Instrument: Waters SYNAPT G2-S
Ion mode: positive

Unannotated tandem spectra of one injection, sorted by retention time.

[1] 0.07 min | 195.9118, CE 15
113.2809 / 44; 132.9053 / 100; 138.9691 / 56;
157.8919 / 44; 168.2559 / 58; 185.6232 / 50

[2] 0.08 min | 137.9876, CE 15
107.9699 / 47; 115.0546 / 100

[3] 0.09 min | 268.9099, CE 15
130.9089 / 35; 132.9012 / 23; 134.9007 / 54;
147.0092 / 19; 148.9246 / 17; 155.0990 / 32;
167.9192 / 65; 179.0400 / 100; 180.0659 / 22;
201.0442 / 30; 205.9655 / 17; 210.8735 / 23;
211.8218 / 26; 228.8941 / 38; 241.8469 / 31

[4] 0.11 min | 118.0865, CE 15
102.9950 / 100; 103.8831 / 52

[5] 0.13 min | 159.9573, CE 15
127.9853 / 50; 145.0613 / 63; 147.3764 / 100

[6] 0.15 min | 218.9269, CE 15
107.8826 / 30; 114.9585 / 36; 116.9317 / 51;
136.9239 / 100; 140.0001 / 81; 148.1726 / 83;
150.9143 / 60; 169.9343 / 32; 177.0509 / 32;
203.1414 / 47

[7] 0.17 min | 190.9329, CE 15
100.9305 / 48; 104.8628 / 67; 105.0715 / 42;
111.9532 / 100; 132.9028 / 70; 135.0409 / 28;
135.0447 / 69; 142.0450 / 70; 145.0153 / 45;
152.0508 / 62; 159.0012 / 62; 175.9568 / 50;
176.8960 / 77; 184.1516 / 77

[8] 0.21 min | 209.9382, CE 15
105.0346 / 19; 132.9026 / 71; 138.9635 / 31;
139.0503 / 37; 149.9070 / 100; 151.8998 / 27;
151.9133 / 20; 167.0970 / 28; 174.9286 / 67

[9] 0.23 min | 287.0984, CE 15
113.9413 / 8; 129.9000 / 11; 132.9044 / 7;
150.9166 / 5; 167.9146 / 6; 168.9275 / 9;
189.8741 / 19; 192.8704 / 12; 192.8757 / 11;
193.8677 / 6; 209.8725 / 100; 209.9345 / 5;
210.8705 / 17; 210.8778 / 25; 211.8616 / 6;
211.8743 / 10; 212.8664 / 5; 227.8839 / 21;
228.8840 / 16; 229.8716 / 7; 250.9018 / 16

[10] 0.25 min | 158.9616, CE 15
101.8658 / 31; 128.0786 / 78; 128.8811 / 31;
131.0873 / 53; 132.1127 / 37; 136.9733 / 39;
140.9341 / 100; 151.8589 / 51; 157.1760 / 53

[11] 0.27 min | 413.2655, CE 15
183.8363 / 33; 209.8906 / 33; 216.7884 / 41;
232.8544 / 43; 264.7967 / 72; 266.8341 / 41;
267.8365 / 30; 269.8513 / 100; 278.8345 / 37;
296.0766 / 61; 312.8598 / 33; 327.8037 / 48;
330.8018 / 50; 332.3927 / 43; 339.1181 / 46;
398.2755 / 54

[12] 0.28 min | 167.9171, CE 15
130.9676 / 100

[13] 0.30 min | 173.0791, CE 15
100.9309 / 96; 107.9518 / 92; 112.9543 / 69;
113.9624 / 81; 116.9329 / 92; 117.0558 / 96;
123.0129 / 81; 144.9614 / 85; 157.1527 / 62;
159.9141 / 100; 164.1931 / 69

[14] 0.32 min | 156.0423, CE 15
136.9676 / 100

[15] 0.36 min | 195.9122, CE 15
115.1406 / 40; 120.0662 / 38; 120.9540 / 38;
136.0504 / 28; 136.9311 / 100; 138.0677 / 17;
138.9635 / 21; 141.8598 / 24; 151.0049 / 34;
156.9596 / 28; 162.1955 / 16; 186.0231 / 32;
192.0454 / 22

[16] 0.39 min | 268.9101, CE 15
111.0449 / 28; 132.9077 / 15; 148.0524 / 19;
149.9067 / 100; 171.8656 / 16; 194.1107 / 31;
212.8681 / 17; 217.0375 / 21; 219.0559 / 23;
232.9004 / 19

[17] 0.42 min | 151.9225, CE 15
112.9433 / 57; 118.1544 / 50; 121.0746 / 54;
128.0814 / 89; 132.1514 / 61; 145.1664 / 100

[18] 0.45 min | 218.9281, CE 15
112.9887 / 82; 116.0631 / 72; 118.9200 / 56;
142.0781 / 49; 150.9146 / 46; 156.9405 / 84;
174.9401 / 54; 190.9308 / 44; 191.0653 / 62;
202.0762 / 59; 217.0872 / 100

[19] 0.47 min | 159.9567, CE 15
104.9952 / 71; 122.9538 / 56; 136.0365 / 41;
155.1509 / 100

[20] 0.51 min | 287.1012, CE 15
132.9054 / 13; 144.1024 / 40; 150.9170 / 11;
156.8621 / 23; 158.0731 / 19; 160.9718 / 18;
172.8616 / 50; 189.8693 / 12; 198.8824 / 11;
205.8605 / 19; 209.8736 / 100; 210.0226 / 14;
210.8735 / 78; 212.0507 / 12; 227.8839 / 54;
241.8674 / 19; 250.8997 / 15; 252.8890 / 23;
263.0728 / 19; 271.0874 / 22

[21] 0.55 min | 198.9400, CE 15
100.9558 / 41; 108.9625 / 67; 109.9612 / 98;
110.9610 / 36; 116.9873 / 41; 120.9258 / 69;
124.9405 / 39; 126.9717 / 55; 134.1624 / 80;
138.9645 / 80; 147.9292 / 100; 154.9502 / 33;
160.9912 / 45; 161.0466 / 43; 162.9380 / 47;
164.1502 / 31; 173.0655 / 49; 173.1337 / 39;
175.9747 / 61; 177.2168 / 43; 179.9692 / 59;
182.9638 / 31

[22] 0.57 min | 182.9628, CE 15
103.9433 / 40; 108.9630 / 56; 112.9241 / 36;
113.9648 / 54; 121.9223 / 42; 126.9708 / 100;
126.9760 / 15; 154.0503 / 31; 159.8947 / 63;
168.0705 / 33

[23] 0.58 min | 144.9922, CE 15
141.0862 / 100; 142.5462 / 79

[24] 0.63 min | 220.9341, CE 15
136.9314 / 23; 164.9282 / 95; 164.9330 / 100

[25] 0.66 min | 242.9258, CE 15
129.1031 / 82; 152.0696 / 79; 154.0728 / 79;
186.9104 / 100; 186.9181 / 89; 203.0533 / 60

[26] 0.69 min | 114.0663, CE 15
114.0663 / 100; 114.1200 / 14

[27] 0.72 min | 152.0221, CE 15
136.0403 / 100

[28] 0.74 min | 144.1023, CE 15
102.0552 / 2; 144.1020 / 100

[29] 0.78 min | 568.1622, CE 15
114.0646 / 100; 139.0881 / 47; 155.0793 / 45;
158.0551 / 55; 181.1339 / 58; 219.9776 / 59;
226.0671 / 42; 240.1047 / 48; 262.0900 / 42;
279.0778 / 42; 285.9583 / 41; 287.9555 / 64;
290.8956 / 41; 293.1244 / 39; 319.0528 / 50;
321.9785 / 41; 337.1890 / 45; 379.0349 / 44;
405.0847 / 95; 424.0948 / 74; 448.1659 / 47;
568.1630 / 92

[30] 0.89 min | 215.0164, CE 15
111.0757 / 21; 114.0079 / 23; 117.0750 / 27;
118.9210 / 36; 124.0876 / 37; 125.0731 / 26;
127.0058 / 26; 128.1090 / 30; 131.1123 / 41;
136.9309 / 29; 144.1024 / 43; 153.0036 / 37;
157.0978 / 100; 158.0923 / 70; 158.1201 / 34;
170.8657 / 21; 175.1413 / 34; 203.0243 / 59;
205.8229 / 29; 215.0190 / 49

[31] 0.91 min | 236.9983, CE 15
103.0131 / 100; 119.0721 / 34; 124.0508 / 31;
132.9879 / 33; 134.8954 / 37; 136.0461 / 31;
136.0645 / 50; 140.0009 / 46; 140.1069 / 31;
141.0696 / 40; 145.8221 / 56; 146.9999 / 48;
147.0688 / 35; 148.0060 / 37; 150.0526 / 44;
158.8988 / 56; 168.1034 / 35; 169.0398 / 32;
186.9731 / 62; 190.9931 / 63; 192.1025 / 37;
195.0761 / 37

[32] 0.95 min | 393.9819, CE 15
101.9748 / 100; 109.0287 / 32; 111.9601 / 36;
119.0003 / 24; 125.0723 / 35; 126.9703 / 33;
140.9865 / 23; 145.9684 / 90; 151.9915 / 30;
155.0406 / 37; 161.9656 / 23; 167.9965 / 27;
173.9598 / 78; 193.9168 / 41; 201.9572 / 65;
216.0786 / 27; 216.1126 / 24; 229.1583 / 24;
231.0392 / 29; 266.1115 / 50; 356.3238 / 37;
365.9114 / 23

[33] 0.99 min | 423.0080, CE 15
103.0414 / 11; 122.9743 / 12; 124.9927 / 100;
126.9723 / 14; 136.0384 / 11; 136.9317 / 34;
140.0172 / 24; 142.0343 / 34; 144.9805 / 11;
150.9634 / 13; 150.9715 / 10; 152.0354 / 10;
159.0698 / 10; 161.0357 / 12; 168.9819 / 38;
191.0356 / 10; 194.9620 / 11; 201.1256 / 12;
207.0225 / 10; 231.0653 / 15; 243.0426 / 22;
361.0133 / 12

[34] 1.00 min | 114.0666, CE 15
110.9519 / 100

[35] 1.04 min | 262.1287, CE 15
103.0433 / 33; 110.0604 / 29; 114.9358 / 75;
115.9681 / 100; 121.0743 / 41; 125.0714 / 31;
132.0464 / 100; 134.8953 / 31; 137.0783 / 28;
147.0451 / 61; 147.9821 / 89; 159.1248 / 44;
164.9209 / 71; 178.0307 / 31; 179.1201 / 67;
182.9872 / 48; 200.1294 / 43; 204.9953 / 46;
205.8540 / 31; 221.9848 / 28; 222.8656 / 28;
262.1304 / 41

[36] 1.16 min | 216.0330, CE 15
117.0064 / 13; 117.0513 / 6; 118.0638 / 6;
118.9212 / 4; 119.0031 / 8; 119.0355 / 43;
119.0482 / 6; 121.8644 / 6; 132.8926 / 4;
134.8653 / 5; 135.1370 / 10; 136.0756 / 19;
136.9316 / 7; 148.0621 / 100; 149.1204 / 5;
157.0147 / 6; 162.0783 / 7; 167.2048 / 5;
173.9969 / 7; 176.0996 / 5; 184.7952 / 4;
185.0825 / 6

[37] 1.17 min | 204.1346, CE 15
105.0671 / 56; 106.9821 / 64; 110.0730 / 50;
124.9698 / 53; 126.0569 / 86; 133.0465 / 61;
139.0079 / 47; 146.0611 / 53; 158.1306 / 89;
160.0434 / 100; 165.1059 / 42; 185.0697 / 42;
187.0481 / 78; 188.0660 / 67

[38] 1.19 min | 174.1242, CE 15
104.0693 / 21; 131.0469 / 33; 136.9316 / 25;
145.0856 / 22; 146.0367 / 17; 153.1133 / 16;
174.1261 / 100

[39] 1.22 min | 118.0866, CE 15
107.3466 / 100

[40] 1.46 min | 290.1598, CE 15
106.9618 / 38; 112.0478 / 53; 119.0340 / 35;
130.0659 / 57; 139.0187 / 33; 144.1035 / 59;
145.0190 / 36; 152.9578 / 29; 161.0363 / 44;
167.0143 / 38; 168.9206 / 31; 171.1063 / 41;
174.9385 / 33; 177.0594 / 57; 183.9603 / 30;
208.8565 / 30; 231.8606 / 30; 240.9243 / 54;
245.0868 / 36; 245.7495 / 81; 276.1437 / 48;
290.1615 / 100

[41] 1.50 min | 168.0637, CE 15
105.0447 / 67; 110.0351 / 56; 125.0527 / 100;
125.0723 / 33; 131.0596 / 43; 138.9996 / 31;
149.0470 / 87; 150.0294 / 35; 153.0703 / 54;
155.8141 / 35; 156.0646 / 50

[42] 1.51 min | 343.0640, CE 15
114.9188 / 51; 123.0419 / 32; 124.9935 / 43;
136.9315 / 57; 139.0070 / 49; 147.8933 / 43;
151.9990 / 43; 168.1010 / 75; 181.9641 / 32;
190.9370 / 46; 199.9705 / 54; 200.8667 / 32;
203.1291 / 40; 223.9969 / 56; 237.9811 / 58;
240.9222 / 32; 263.0493 / 39; 267.0065 / 35;
270.0540 / 65; 278.7826 / 39; 290.8372 / 33;
343.0664 / 100

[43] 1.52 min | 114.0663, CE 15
114.0627 / 100

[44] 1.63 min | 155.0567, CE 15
103.0517 / 33; 106.8817 / 35; 108.8679 / 15;
110.0587 / 17; 111.0628 / 24; 121.0743 / 24;
125.9003 / 21; 130.0646 / 100; 130.0680 / 37;
132.8770 / 17; 136.0414 / 30; 137.0194 / 42;
138.0324 / 28; 139.0039 / 35; 141.0411 / 20;
146.1612 / 29

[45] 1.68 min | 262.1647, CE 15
103.0406 / 14; 110.9310 / 27; 120.0543 / 19;
124.0601 / 15; 125.0208 / 41; 130.0487 / 23;
131.0875 / 15; 133.0768 / 14; 144.1008 / 100;
145.0492 / 92; 146.0746 / 14; 154.0761 / 18;
159.8010 / 14; 168.8372 / 15; 175.0858 / 16;
185.0714 / 15; 201.1001 / 21; 204.1020 / 20;
214.0504 / 15; 224.2603 / 16; 247.0410 / 20;
262.1678 / 81

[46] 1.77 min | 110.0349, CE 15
107.0579 / 100

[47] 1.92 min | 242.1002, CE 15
108.0461 / 65; 115.0536 / 90; 119.0358 / 62;
119.0493 / 75; 121.0499 / 100; 124.0513 / 81;
131.0826 / 56; 132.0450 / 68; 138.0515 / 57;
142.0314 / 56; 157.0173 / 78; 164.0701 / 97;
171.0895 / 63; 175.9775 / 71; 184.0590 / 76;
199.0926 / 74; 200.0694 / 56; 203.9740 / 75;
205.0788 / 57; 224.1191 / 62; 226.0192 / 73;
229.0807 / 74

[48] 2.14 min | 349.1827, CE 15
142.0471 / 1; 349.1828 / 100

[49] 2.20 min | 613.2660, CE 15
173.0132 / 6; 183.0355 / 9; 189.0443 / 5;
226.0796 / 6; 228.1643 / 8; 245.0752 / 6;
253.0514 / 5; 255.1051 / 12; 287.1416 / 6;
290.1871 / 5; 301.0503 / 5; 387.1588 / 7;
409.1700 / 7; 437.2349 / 100; 438.0909 / 5;
438.2376 / 20; 481.2060 / 6; 482.9308 / 6;
516.3253 / 6; 542.2533 / 10; 591.8140 / 8;
613.2629 / 30

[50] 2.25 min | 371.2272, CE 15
105.0690 / 51; 120.0806 / 32; 127.1678 / 31;
132.9998 / 37; 133.0440 / 32; 133.1064 / 31;
137.0303 / 32; 144.0112 / 67; 149.1113 / 41;
150.0979 / 40; 160.0071 / 38; 161.0633 / 39;
162.9957 / 45; 164.1155 / 44; 177.1160 / 34;
181.0181 / 46; 188.0017 / 41; 188.0971 / 31;
199.0301 / 100; 199.0874 / 56; 248.1398 / 53;
294.9848 / 32

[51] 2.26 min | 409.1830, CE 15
114.8871 / 8; 133.0531 / 6; 142.0213 / 4;
144.1022 / 5; 149.0502 / 5; 162.0452 / 4;
165.0542 / 4; 172.0945 / 4; 181.0174 / 16;
189.1311 / 4; 204.0820 / 5; 217.1207 / 5;
233.0371 / 7; 237.1110 / 7; 239.1417 / 4;
261.0622 / 5; 282.3002 / 5; 349.1812 / 17;
350.1869 / 100; 350.9449 / 8; 351.1869 / 27;
365.9340 / 5

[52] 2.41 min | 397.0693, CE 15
119.0868 / 48; 120.0822 / 91; 121.0685 / 49;
122.0380 / 60; 131.0712 / 48; 139.0590 / 77;
141.0202 / 48; 163.0019 / 53; 173.0257 / 47;
177.0543 / 58; 179.0315 / 46; 180.0426 / 52;
185.0208 / 58; 185.0297 / 51; 218.0106 / 60;
221.0775 / 100; 221.0826 / 94; 224.0356 / 60;
224.1330 / 60; 247.0717 / 47; 259.0334 / 49;
329.0572 / 49

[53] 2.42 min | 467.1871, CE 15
124.0089 / 2; 205.0499 / 3; 291.1557 / 4;
292.1516 / 3; 293.1714 / 5; 349.1828 / 10;
350.1877 / 25; 351.1859 / 14; 407.1869 / 17;
408.1913 / 100; 409.1947 / 26; 410.1971 / 5

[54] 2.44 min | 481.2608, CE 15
481.2609 / 100

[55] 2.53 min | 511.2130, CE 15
126.9487 / 2; 186.9937 / 2; 195.0756 / 2;
317.0972 / 3; 335.1853 / 3; 339.1342 / 3;
393.2042 / 7; 393.2146 / 3; 394.2100 / 30;
395.2071 / 4; 395.2160 / 4; 401.1322 / 2;
411.2328 / 3; 451.2100 / 5; 452.2054 / 5;
452.2166 / 24; 453.2005 / 4; 453.2108 / 9;
453.2184 / 12; 464.2218 / 4; 487.8811 / 2;
511.2156 / 100

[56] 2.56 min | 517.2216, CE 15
128.0045 / 20; 133.0865 / 22; 137.9860 / 27;
165.0559 / 19; 173.0587 / 21; 183.0314 / 23;
192.1033 / 22; 193.0564 / 26; 193.0840 / 27;
197.0484 / 19; 265.1359 / 24; 293.1139 / 26;
297.0384 / 23; 307.0443 / 30; 308.2007 / 27;
315.0746 / 22; 328.0020 / 20; 341.0652 / 57;
342.1356 / 31; 406.1702 / 23; 499.3038 / 19;
517.2186 / 100

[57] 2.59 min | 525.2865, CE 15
525.2868 / 100

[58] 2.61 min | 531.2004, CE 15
116.0718 / 29; 150.0355 / 21; 152.9874 / 25;
177.9723 / 24; 231.1035 / 27; 257.0648 / 24;
267.1332 / 37; 287.1000 / 63; 288.1194 / 30;
299.2488 / 48; 353.8484 / 29; 354.1527 / 29;
357.0921 / 56; 393.0335 / 37; 396.0480 / 46;
433.8059 / 30; 473.1861 / 71; 473.1986 / 44;
474.1979 / 39; 477.2376 / 29; 510.8516 / 42;
531.1959 / 100

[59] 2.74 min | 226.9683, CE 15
105.0726 / 17; 115.0546 / 11; 121.0718 / 14;
122.0622 / 17; 133.0042 / 18; 133.0987 / 13;
134.0531 / 14; 141.0697 / 10; 142.9159 / 13;
147.0285 / 12; 147.9832 / 100; 148.0758 / 16;
158.1778 / 22; 161.0023 / 11; 162.0160 / 16;
163.0191 / 22; 165.9934 / 13; 166.0767 / 14;
167.1912 / 11; 182.0162 / 18; 185.0504 / 23;
186.0520 / 10

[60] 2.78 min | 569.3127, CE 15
569.3124 / 100

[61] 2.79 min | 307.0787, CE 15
113.9765 / 5; 136.1246 / 5; 147.0057 / 6;
147.0135 / 44; 147.9833 / 100; 148.9881 / 7;
150.0931 / 4; 160.9945 / 6; 163.0062 / 85;
164.0121 / 6; 165.0183 / 6; 167.0352 / 5;
167.0641 / 7; 169.0679 / 6; 174.0922 / 5;
181.0198 / 4; 185.1069 / 5; 197.0699 / 4;
203.0810 / 4; 220.1259 / 4; 221.1356 / 5;
226.9684 / 6

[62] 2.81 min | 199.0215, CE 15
107.0595 / 25; 118.0646 / 22; 121.0325 / 53;
125.0054 / 100; 127.0526 / 45; 128.0637 / 32;
141.0697 / 34; 142.0760 / 22; 143.8997 / 40;
153.0672 / 24; 156.8988 / 24; 157.9929 / 93;
163.0099 / 51; 171.0607 / 47; 182.0100 / 46;
183.1230 / 24

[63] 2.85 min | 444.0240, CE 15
147.9603 / 11; 149.9764 / 12; 173.9625 / 11;
176.9635 / 48; 176.9875 / 14; 192.9585 / 18;
203.9741 / 89; 204.9788 / 19; 205.9895 / 14;
231.9684 / 16; 232.9997 / 14; 242.0034 / 13;
249.9790 / 18; 267.9813 / 19; 279.0060 / 18;
312.9789 / 29; 323.9955 / 100; 324.9987 / 21;
326.0077 / 12; 340.9978 / 28; 368.9913 / 15;
387.0023 / 21
